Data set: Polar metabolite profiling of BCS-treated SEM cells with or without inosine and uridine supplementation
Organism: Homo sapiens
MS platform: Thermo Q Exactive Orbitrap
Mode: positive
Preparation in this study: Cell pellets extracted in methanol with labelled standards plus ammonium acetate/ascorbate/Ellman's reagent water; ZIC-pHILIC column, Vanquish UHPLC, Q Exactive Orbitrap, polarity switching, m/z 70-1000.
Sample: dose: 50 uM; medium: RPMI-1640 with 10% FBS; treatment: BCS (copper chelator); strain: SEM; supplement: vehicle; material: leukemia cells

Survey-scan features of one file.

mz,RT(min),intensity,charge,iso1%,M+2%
485.075,8.19,2.1e5,-,-,-
758.081,8.19,1.8e5,-,-,-
170.117,8.19,1.4e5,-,-,-
180.087,8.19,1.4e5,-,-,-
176.977,8.19,1.3e5,-,-,-
460.054,8.19,1.3e5,-,-,-
414.123,8.19,1.3e5,-,-,-
211.064,8.19,1.2e5,-,-,-
301.114,8.21,2.6e5,-,-,-
301.053,8.21,2.5e5,-,-,-
758.566,8.21,2.0e5,-,-,-
539.038,8.21,1.9e5,-,-,-
235.634,8.21,1.9e5,-,-,-
323.144,8.21,1.6e5,-,-,-
380.118,8.21,1.2e5,-,-,-
130.088,8.23,8.4e5,-,-,-
179.043,8.23,4.5e5,-,-,-
540.045,8.23,2.8e5,-,-,-
477.083,8.23,2.1e5,-,-,-
310.039,8.23,1.9e5,-,-,-
405.100,8.23,1.8e5,-,-,-
159.040,8.23,1.6e5,-,-,-
304.114,8.23,1.5e5,-,-,-
518.062,8.23,1.3e5,-,-,-
735.570,8.23,9.2e4,-,-,-
365.105,8.25,8.4e5,-,-,-
253.091,8.25,4.0e5,-,-,-
335.091,8.25,3.3e5,-,-,-
240.048,8.25,2.2e5,-,-,-
450.105,8.25,1.9e5,-,-,-
182.045,8.25,1.3e5,-,-,-
101.017,8.25,1.1e5,-,-,-
201.026,8.25,1.1e5,-,-,-
486.072,8.27,6.9e5,1,24,-
215.066,8.27,3.9e5,-,-,-
91.058,8.27,2.3e5,-,-,-
736.099,8.27,2.1e5,-,-,-
395.027,8.27,1.8e5,-,-,-
310.111,8.27,1.7e5,-,-,-
144.065,8.27,1.2e5,-,-,-
403.231,8.27,9.2e4,-,-,-
86.060,8.29,7.2e5,-,-,-
337.094,8.29,5.0e5,-,-,-
293.084,8.29,4.8e5,-,-,-
97.028,8.29,3.7e5,-,-,-
375.053,8.29,2.9e5,-,-,-
333.569,8.29,2.6e5,-,-,-
134.045,8.29,2.3e5,-,-,-
333.065,8.29,2.2e5,-,-,-
337.074,8.29,2.0e5,-,-,-
449.089,8.29,1.5e5,-,-,-
147.091,8.29,1.4e5,-,-,-
145.986,8.29,1.2e5,-,-,-
883.094,8.29,1.2e5,-,-,-
403.084,8.29,1.1e5,-,-,-
288.128,8.29,9.8e4,-,-,-
293.097,8.31,4.9e5,-,-,-
172.060,8.31,4.6e5,-,-,-
214.032,8.31,4.0e5,-,-,-
204.044,8.31,3.3e5,-,-,-
399.033,8.31,3.0e5,-,-,-
567.056,8.31,2.8e5,-,-,-
164.055,8.31,2.7e5,-,-,-
305.049,8.31,2.5e5,-,-,-
413.038,8.31,2.1e5,-,-,-
321.079,8.31,2.0e5,-,-,-
320.061,8.31,1.8e5,-,-,-
276.071,8.32,8.4e5,-,-,-
159.029,8.32,7.0e5,-,-,-
418.961,8.32,6.9e5,-,-,-
111.008,8.32,4.9e5,-,-,-
435.020,8.32,4.9e5,-,-,-
743.089,8.32,4.4e5,-,-,-
323.060,8.32,4.0e5,-,-,-
130.022,8.32,3.9e5,-,-,-
459.074,8.32,3.4e5,-,-,-
433.094,8.32,2.7e5,-,-,-
398.017,8.32,2.6e5,-,-,-
633.067,8.32,2.1e5,-,-,-
170.096,8.32,2.0e5,-,-,-
272.043,8.32,1.8e5,-,-,-
214.995,8.32,1.8e5,-,-,-
217.082,8.32,1.7e5,-,-,-
284.097,8.32,1.5e5,-,-,-
500.054,8.32,1.5e5,-,-,-
391.086,8.32,1.4e5,-,-,-
156.077,8.32,9.2e4,-,-,-
342.102,8.34,7.4e5,-,-,-
324.092,8.34,6.6e5,-,-,-
87.044,8.34,5.7e5,-,-,-
321.092,8.34,5.0e5,-,-,-
347.058,8.34,4.5e5,-,-,-
218.066,8.34,3.3e5,-,-,-
173.056,8.34,3.2e5,-,-,-
275.087,8.34,2.6e5,-,-,-
176.055,8.34,2.0e5,-,-,-
182.081,8.34,1.8e5,-,-,-
202.071,8.34,1.6e5,-,-,-
185.056,8.34,1.3e5,-,-,-
192.108,8.34,1.2e5,-,-,-
